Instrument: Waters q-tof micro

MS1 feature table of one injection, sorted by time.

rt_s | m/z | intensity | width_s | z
340 | 747.607 | 2.4e3 | 1 | -
340 | 814.564 | 1.4e3 | 1 | -
340 | 509.495 | 1.6e3 | 2 | -
340 | 710.522 | 3.0e3 | 2 | -
340 | 816.648 | 2.4e3 | 1 | -
340 | 880.680 | 1.7e3 | 6 | 1
340 | 792.580 | 1.6e3 | 1 | -
340 | 842.587 | 1.6e3 | 3 | -
340 | 804.602 | 1.5e3 | 2 | -
340 | 693.545 | 6.7e3 | 3 | 1
340 | 688.591 | 4.6e3 | 3 | 1
340 | 802.575 | 4.4e3 | 3 | 1
340 | 862.674 | 3.1e3 | 2 | 1
340 | 708.513 | 2.8e3 | 5 | -
340 | 789.618 | 2.2e3 | 2 | -
340 | 803.571 | 1.9e3 | 1 | -
340 | 863.662 | 1.8e3 | 2 | -
340 | 788.552 | 1.6e3 | 2 | -
340 | 762.605 | 3.5e3 | 2 | -
340 | 721.505 | 2.3e3 | 2 | -
340 | 810.617 | 2.2e3 | 3 | -
340 | 846.623 | 1.7e3 | 3 | -
340 | 840.566 | 1.7e3 | 2 | -
341 | 709.517 | 5.9e3 | 2 | -
341 | 746.601 | 5.3e3 | 3 | -
341 | 823.640 | 4.0e3 | 3 | -
341 | 783.604 | 2.9e3 | 6 | 1
341 | 646.613 | 1.3e3 | 4 | -
341 | 768.590 | 7.1e3 | 3 | 1
341 | 820.587 | 7.0e3 | 3 | 1
341 | 722.511 | 1.8e3 | 2 | 1
341 | 657.577 | 1.8e3 | 3 | -
341 | 819.643 | 1.7e3 | 3 | -
341 | 840.649 | 4.6e3 | 3 | -
341 | 791.562 | 3.2e3 | 3 | -
341 | 575.504 | 2.6e3 | 3 | 1
341 | 842.567 | 2.4e3 | 2 | 1
341 | 655.537 | 1.8e3 | 3 | -
341 | 758.576 | 1.4e3 | 2 | -
341 | 828.687 | 6.1e3 | 2 | 1
